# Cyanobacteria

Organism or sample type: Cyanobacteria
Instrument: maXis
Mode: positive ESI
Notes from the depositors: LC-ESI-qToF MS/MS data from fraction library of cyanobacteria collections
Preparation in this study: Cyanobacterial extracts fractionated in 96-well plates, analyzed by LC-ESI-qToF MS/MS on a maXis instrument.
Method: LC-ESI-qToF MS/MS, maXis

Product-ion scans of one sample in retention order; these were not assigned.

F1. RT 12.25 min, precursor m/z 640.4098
m/z 122.1047 intensidad 15;
m/z 139.1123 intensidad 13;
m/z 150.1312 intensidad 17;
m/z 189.0854 intensidad 16;
m/z 216.9244 intensidad 15;
m/z 226.9482 intensidad 23;
m/z 232.9770 intensidad 14;
m/z 235.9205 intensidad 20;
m/z 243.1243 intensidad 14;
m/z 263.1404 intensidad 14;
m/z 265.9601 intensidad 17;
m/z 283.2502 intensidad 14;
m/z 299.0911 intensidad 14;
m/z 304.9775 intensidad 15;
m/z 361.2397 intensidad 17;
m/z 363.1750 intensidad 22;
m/z 363.9264 intensidad 14;
m/z 366.9584 intensidad 15;
m/z 371.1579 intensidad 15;
m/z 371.2596 intensidad 15;
m/z 430.9178 intensidad 20;
m/z 495.3821 intensidad 14;
m/z 510.5698 intensidad 15;
m/z 511.5607 intensidad 21;
m/z 567.3916 intensidad 15;
m/z 569.3106 intensidad 19;
m/z 569.4650 intensidad 16;
m/z 570.3271 intensidad 17;
m/z 571.0237 intensidad 15;
m/z 634.2277 intensidad 16;
m/z 636.9118 intensidad 39;
m/z 637.3879 intensidad 15;
m/z 637.4911 intensidad 20;
m/z 638.3628 intensidad 19;
m/z 638.5824 intensidad 14;
m/z 640.4083 intensidad 100

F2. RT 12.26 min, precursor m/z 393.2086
m/z 135.0003 intensidad 4;
m/z 149.0262 intensidad 8;
m/z 158.9628 intensidad 5;
m/z 219.1990 intensidad 4;
m/z 226.9458 intensidad 9;
m/z 253.0983 intensidad 4;
m/z 275.2336 intensidad 7;
m/z 325.1663 intensidad 5;
m/z 390.2235 intensidad 5;
m/z 390.2606 intensidad 5;
m/z 390.3171 intensidad 4;
m/z 391.1040 intensidad 5;
m/z 391.1925 intensidad 4;
m/z 391.2384 intensidad 6;
m/z 391.2699 intensidad 4;
m/z 393.2067 intensidad 100

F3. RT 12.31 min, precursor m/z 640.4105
m/z 122.0934 intensidad 18;
m/z 129.9937 intensidad 19;
m/z 132.9922 intensidad 19;
m/z 156.0909 intensidad 14;
m/z 156.9873 intensidad 13;
m/z 165.0141 intensidad 18;
m/z 166.0715 intensidad 16;
m/z 170.0886 intensidad 20;
m/z 218.0761 intensidad 14;
m/z 226.9522 intensidad 34;
m/z 234.1979 intensidad 16;
m/z 257.1460 intensidad 17;
m/z 265.9619 intensidad 18;
m/z 281.2466 intensidad 16;
m/z 283.2619 intensidad 37;
m/z 299.1697 intensidad 17;
m/z 304.9756 intensidad 15;
m/z 311.2904 intensidad 14;
m/z 312.3000 intensidad 14;
m/z 337.1364 intensidad 15;
m/z 362.9359 intensidad 17;
m/z 364.9692 intensidad 16;
m/z 427.3624 intensidad 14;
m/z 429.2816 intensidad 16;
m/z 432.9219 intensidad 18;
m/z 436.9519 intensidad 13;
m/z 441.3224 intensidad 17;
m/z 510.4106 intensidad 14;
m/z 511.5983 intensidad 20;
m/z 554.3116 intensidad 16;
m/z 570.3265 intensidad 28;
m/z 596.8834 intensidad 17;
m/z 637.5284 intensidad 14;
m/z 637.5728 intensidad 13;
m/z 638.6025 intensidad 14;
m/z 640.4107 intensidad 100

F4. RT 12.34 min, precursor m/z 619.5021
m/z 158.9668 intensidad 21;
m/z 173.0758 intensidad 11;
m/z 175.1161 intensidad 11;
m/z 226.9485 intensidad 13;
m/z 235.1488 intensidad 10;
m/z 254.0533 intensidad 9;
m/z 283.1118 intensidad 9;
m/z 289.1068 intensidad 11;
m/z 303.1397 intensidad 10;
m/z 315.0551 intensidad 91;
m/z 316.0696 intensidad 19;
m/z 317.0568 intensidad 42;
m/z 333.0688 intensidad 72;
m/z 334.0719 intensidad 22;
m/z 335.0656 intensidad 56;
m/z 386.0731 intensidad 10;
m/z 442.3008 intensidad 11;
m/z 451.2350 intensidad 9;
m/z 469.9926 intensidad 10;
m/z 486.4248 intensidad 9;
m/z 498.8986 intensidad 10;
m/z 513.5938 intensidad 10;
m/z 521.2259 intensidad 100;
m/z 522.2297 intensidad 21;
m/z 523.2213 intensidad 71;
m/z 525.2819 intensidad 10;
m/z 562.2579 intensidad 11;
m/z 577.2889 intensidad 83;
m/z 578.2844 intensidad 46;
m/z 579.2856 intensidad 39;
m/z 580.2833 intensidad 22;
m/z 581.2868 intensidad 10;
m/z 581.4804 intensidad 10;
m/z 593.2808 intensidad 11;
m/z 617.4583 intensidad 11;
m/z 617.8785 intensidad 9

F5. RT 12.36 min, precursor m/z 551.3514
m/z 122.0972 intensidad 8;
m/z 156.0735 intensidad 8;
m/z 161.1382 intensidad 8;
m/z 166.1772 intensidad 8;
m/z 183.0947 intensidad 8;
m/z 200.9486 intensidad 9;
m/z 213.0589 intensidad 9;
m/z 218.7528 intensidad 8;
m/z 226.2598 intensidad 11;
m/z 236.8851 intensidad 7;
m/z 240.0967 intensidad 8;
m/z 265.9650 intensidad 8;
m/z 282.3117 intensidad 15;
m/z 283.1449 intensidad 9;
m/z 283.3191 intensidad 9;
m/z 295.3319 intensidad 9;
m/z 296.3279 intensidad 8;
m/z 298.3044 intensidad 13;
m/z 329.2206 intensidad 9;
m/z 345.9106 intensidad 10;
m/z 413.2657 intensidad 8;
m/z 441.3047 intensidad 8;
m/z 464.5203 intensidad 10;
m/z 475.4829 intensidad 9;
m/z 481.2625 intensidad 20;
m/z 482.2622 intensidad 11;
m/z 492.5442 intensidad 10;
m/z 492.5840 intensidad 10;
m/z 515.2904 intensidad 8;
m/z 517.3072 intensidad 12;
m/z 541.1857 intensidad 10;
m/z 548.5742 intensidad 12;
m/z 548.8515 intensidad 9;
m/z 549.1359 intensidad 8;
m/z 549.3547 intensidad 8;
m/z 551.3511 intensidad 100

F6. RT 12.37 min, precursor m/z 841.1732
m/z 123.0967 intensidad 7;
m/z 129.9912 intensidad 8;
m/z 158.9750 intensidad 18;
m/z 159.9657 intensidad 8;
m/z 215.0912 intensidad 8;
m/z 226.9516 intensidad 100;
m/z 227.9618 intensidad 13;
m/z 245.1151 intensidad 8;
m/z 245.1587 intensidad 8;
m/z 271.0836 intensidad 8;
m/z 294.9343 intensidad 7;
m/z 362.9261 intensidad 29;
m/z 363.9300 intensidad 12;
m/z 430.9117 intensidad 31;
m/z 432.9376 intensidad 8;
m/z 433.3450 intensidad 8;
m/z 443.2969 intensidad 8;
m/z 446.2810 intensidad 7;
m/z 452.3428 intensidad 7;
m/z 498.9006 intensidad 20;
m/z 529.0280 intensidad 8;
m/z 559.1846 intensidad 8;
m/z 566.8890 intensidad 30;
m/z 568.9036 intensidad 14;
m/z 572.9389 intensidad 10;
m/z 587.4415 intensidad 7;
m/z 629.4725 intensidad 7;
m/z 634.8735 intensidad 10;
m/z 702.8625 intensidad 33;
m/z 772.6779 intensidad 8;
m/z 837.4594 intensidad 8;
m/z 838.8503 intensidad 9;
m/z 839.1812 intensidad 17;
m/z 839.2975 intensidad 8;
m/z 839.5513 intensidad 10;
m/z 841.1750 intensidad 19

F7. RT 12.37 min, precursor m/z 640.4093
m/z 121.0737 intensidad 15;
m/z 136.1106 intensidad 14;
m/z 158.9665 intensidad 14;
m/z 163.1020 intensidad 22;
m/z 175.1080 intensidad 13;
m/z 202.0758 intensidad 16;
m/z 226.9517 intensidad 34;
m/z 243.9489 intensidad 13;
m/z 262.0899 intensidad 14;
m/z 265.9573 intensidad 18;
m/z 279.1374 intensidad 13;
m/z 282.3176 intensidad 13;
m/z 283.1683 intensidad 17;
m/z 283.2674 intensidad 17;
m/z 285.2787 intensidad 16;
m/z 286.3014 intensidad 14;
m/z 287.2754 intensidad 13;
m/z 369.8817 intensidad 15;
m/z 371.2033 intensidad 15;
m/z 375.2016 intensidad 14;
m/z 437.8666 intensidad 23;
m/z 440.9632 intensidad 14;
m/z 447.9088 intensidad 14;
m/z 474.1950 intensidad 13;
m/z 492.5442 intensidad 15;
m/z 503.4422 intensidad 16;
m/z 507.1462 intensidad 14;
m/z 509.1515 intensidad 18;
m/z 511.5657 intensidad 14;
m/z 569.3134 intensidad 28;
m/z 570.3116 intensidad 16;
m/z 637.5140 intensidad 29;
m/z 637.5569 intensidad 14;
m/z 638.3514 intensidad 13;
m/z 638.6923 intensidad 14;
m/z 640.4062 intensidad 100

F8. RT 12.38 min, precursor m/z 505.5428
m/z 128.0402 intensidad 7;
m/z 158.9677 intensidad 9;
m/z 183.1024 intensidad 9;
m/z 185.8893 intensidad 7;
m/z 227.8571 intensidad 7;
m/z 254.2909 intensidad 9;
m/z 265.8757 intensidad 7;
m/z 268.3129 intensidad 11;
m/z 276.1459 intensidad 10;
m/z 282.3102 intensidad 7;
m/z 283.3186 intensidad 9;
m/z 320.6894 intensidad 6;
m/z 320.8711 intensidad 15;
m/z 371.0992 intensidad 11;
m/z 371.1682 intensidad 12;
m/z 382.1288 intensidad 8;
m/z 421.2120 intensidad 8;
m/z 422.9660 intensidad 7;
m/z 427.2949 intensidad 6;
m/z 437.2325 intensidad 16;
m/z 439.1478 intensidad 13;
m/z 439.2411 intensidad 8;
m/z 449.1478 intensidad 6;
m/z 457.2793 intensidad 10;
m/z 459.2289 intensidad 8;
m/z 464.5066 intensidad 7;
m/z 464.7339 intensidad 8;
m/z 465.4249 intensidad 8;
m/z 471.7834 intensidad 8;
m/z 486.3663 intensidad 8;
m/z 502.5532 intensidad 6;
m/z 503.2798 intensidad 18;
m/z 503.3650 intensidad 7;
m/z 503.3973 intensidad 8;
m/z 505.5454 intensidad 100

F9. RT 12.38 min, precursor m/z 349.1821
m/z 136.1104 intensidad 4;
m/z 203.1349 intensidad 4;
m/z 214.0851 intensidad 4;
m/z 265.9731 intensidad 5;
m/z 307.1086 intensidad 4;
m/z 346.3024 intensidad 4;
m/z 346.9359 intensidad 5;
m/z 347.1325 intensidad 5;
m/z 347.1676 intensidad 7;
m/z 347.2103 intensidad 12;
m/z 347.2611 intensidad 6;
m/z 349.1823 intensidad 100

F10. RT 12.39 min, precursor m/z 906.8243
m/z 129.9887 intensidad 11;
m/z 135.0074 intensidad 10;
m/z 150.1265 intensidad 11;
m/z 158.9662 intensidad 13;
m/z 217.1622 intensidad 12;
m/z 226.9504 intensidad 100;
m/z 243.1402 intensidad 10;
m/z 283.2579 intensidad 25;
m/z 294.9407 intensidad 16;
m/z 311.2979 intensidad 23;
m/z 315.0091 intensidad 12;
m/z 362.9258 intensidad 36;
m/z 372.2809 intensidad 10;
m/z 403.9565 intensidad 11;
m/z 430.9100 intensidad 16;
m/z 459.2076 intensidad 10;
m/z 477.3499 intensidad 10;
m/z 498.9044 intensidad 14;
m/z 503.2449 intensidad 10;
m/z 503.4503 intensidad 11;
m/z 571.0294 intensidad 10;
m/z 575.2653 intensidad 11;
m/z 606.2912 intensidad 10;
m/z 634.8735 intensidad 16;
m/z 635.8835 intensidad 18;
m/z 657.4004 intensidad 10;
m/z 661.2943 intensidad 16;
m/z 702.8624 intensidad 29;
m/z 769.5873 intensidad 11;
m/z 770.8418 intensidad 18;
m/z 838.8311 intensidad 14;
m/z 903.5679 intensidad 29;
m/z 903.7216 intensidad 10;
m/z 904.1080 intensidad 12;
m/z 904.5734 intensidad 22;
m/z 906.8345 intensidad 18

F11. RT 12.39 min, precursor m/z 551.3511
m/z 131.1644 intensidad 17;
m/z 136.1127 intensidad 8;
m/z 169.0773 intensidad 7;
m/z 172.9654 intensidad 7;
m/z 199.0907 intensidad 7;
m/z 215.0850 intensidad 8;
m/z 226.9520 intensidad 10;
m/z 243.9414 intensidad 13;
m/z 254.2768 intensidad 8;
m/z 270.3137 intensidad 9;
m/z 271.0045 intensidad 7;
m/z 282.3179 intensidad 34;
m/z 296.2976 intensidad 7;
m/z 298.3623 intensidad 8;
m/z 303.2185 intensidad 8;
m/z 322.9349 intensidad 10;
m/z 329.2525 intensidad 8;
m/z 350.9359 intensidad 8;
m/z 381.3512 intensidad 12;
m/z 400.2572 intensidad 8;
m/z 420.1140 intensidad 7;
m/z 464.5222 intensidad 16;
m/z 468.1681 intensidad 8;
m/z 481.2566 intensidad 9;
m/z 482.7872 intensidad 7;
m/z 483.1852 intensidad 9;
m/z 492.5545 intensidad 8;
m/z 520.5652 intensidad 8;
m/z 525.2804 intensidad 9;
m/z 530.5765 intensidad 7;
m/z 543.3953 intensidad 8;
m/z 548.3774 intensidad 9;
m/z 548.8458 intensidad 10;
m/z 549.4207 intensidad 20;
m/z 549.4821 intensidad 7;
m/z 551.3518 intensidad 100

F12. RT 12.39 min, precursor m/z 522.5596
m/z 99.0795 intensidad 34;
m/z 123.1031 intensidad 35;
m/z 226.2618 intensidad 31;
m/z 236.9061 intensidad 39;
m/z 254.2910 intensidad 45;
m/z 255.2911 intensidad 34;
m/z 270.2812 intensidad 29;
m/z 270.3108 intensidad 34;
m/z 278.1039 intensidad 33;
m/z 284.2904 intensidad 35;
m/z 320.8589 intensidad 31;
m/z 323.2175 intensidad 37;
m/z 343.3608 intensidad 30;
m/z 355.3788 intensidad 43;
m/z 366.9437 intensidad 36;
m/z 380.4253 intensidad 31;
m/z 388.8579 intensidad 44;
m/z 431.9229 intensidad 57;
m/z 436.4975 intensidad 23;
m/z 440.9695 intensidad 32;
m/z 441.2954 intensidad 27;
m/z 442.2884 intensidad 28;
m/z 443.3171 intensidad 50;
m/z 453.0703 intensidad 31;
m/z 455.3084 intensidad 86;
m/z 483.0146 intensidad 41;
m/z 485.2741 intensidad 32;
m/z 485.8134 intensidad 52;
m/z 492.3004 intensidad 51;
m/z 492.5471 intensidad 29;
m/z 517.6005 intensidad 31;
m/z 519.3112 intensidad 23;
m/z 519.3904 intensidad 35;
m/z 519.5673 intensidad 46;
m/z 520.5798 intensidad 100

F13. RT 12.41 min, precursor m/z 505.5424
m/z 130.1544 intensidad 8;
m/z 158.9578 intensidad 8;
m/z 184.1327 intensidad 8;
m/z 184.8905 intensidad 16;
m/z 200.9851 intensidad 13;
m/z 205.1624 intensidad 9;
m/z 228.0977 intensidad 11;
m/z 229.0846 intensidad 10;
m/z 231.0103 intensidad 8;
m/z 232.9745 intensidad 8;
m/z 254.2868 intensidad 26;
m/z 255.2883 intensidad 8;
m/z 259.1151 intensidad 8;
m/z 281.2875 intensidad 10;
m/z 282.3137 intensidad 10;
m/z 300.9670 intensidad 8;
m/z 301.1362 intensidad 10;
m/z 315.1613 intensidad 10;
m/z 371.1493 intensidad 9;
m/z 411.2693 intensidad 8;
m/z 421.1756 intensidad 8;
m/z 431.3693 intensidad 10;
m/z 436.9298 intensidad 9;
m/z 437.2367 intensidad 30;
m/z 438.2353 intensidad 8;
m/z 441.3014 intensidad 11;
m/z 474.3103 intensidad 9;
m/z 487.2976 intensidad 10;
m/z 502.3363 intensidad 10;
m/z 503.2160 intensidad 9;
m/z 503.2772 intensidad 26;
m/z 503.3170 intensidad 10;
m/z 503.3988 intensidad 8;
m/z 503.4730 intensidad 11;
m/z 503.5182 intensidad 10;
m/z 505.5464 intensidad 100

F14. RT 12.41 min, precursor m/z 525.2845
m/z 109.1214 intensidad 8;
m/z 156.1079 intensidad 8;
m/z 184.9898 intensidad 12;
m/z 199.0600 intensidad 7;
m/z 226.9570 intensidad 8;
m/z 235.1148 intensidad 10;
m/z 245.1179 intensidad 8;
m/z 254.2802 intensidad 17;
m/z 255.2906 intensidad 12;
m/z 268.3009 intensidad 7;
m/z 270.3133 intensidad 7;
m/z 282.3174 intensidad 9;
m/z 283.0911 intensidad 8;
m/z 291.1841 intensidad 8;
m/z 311.3081 intensidad 8;
m/z 321.8668 intensidad 10;
m/z 326.3451 intensidad 7;
m/z 372.9342 intensidad 8;
m/z 393.0836 intensidad 7;
m/z 408.4530 intensidad 9;
m/z 420.2123 intensidad 7;
m/z 450.5115 intensidad 8;
m/z 456.3101 intensidad 11;
m/z 457.3133 intensidad 8;
m/z 458.9327 intensidad 8;
m/z 487.3327 intensidad 7;
m/z 492.5448 intensidad 19;
m/z 521.5656 intensidad 8;
m/z 522.2839 intensidad 10;
m/z 522.4820 intensidad 8;
m/z 522.5924 intensidad 68;
m/z 522.7252 intensidad 8;
m/z 523.2726 intensidad 7;
m/z 523.4671 intensidad 10;
m/z 523.5960 intensidad 49;
m/z 525.2866 intensidad 100
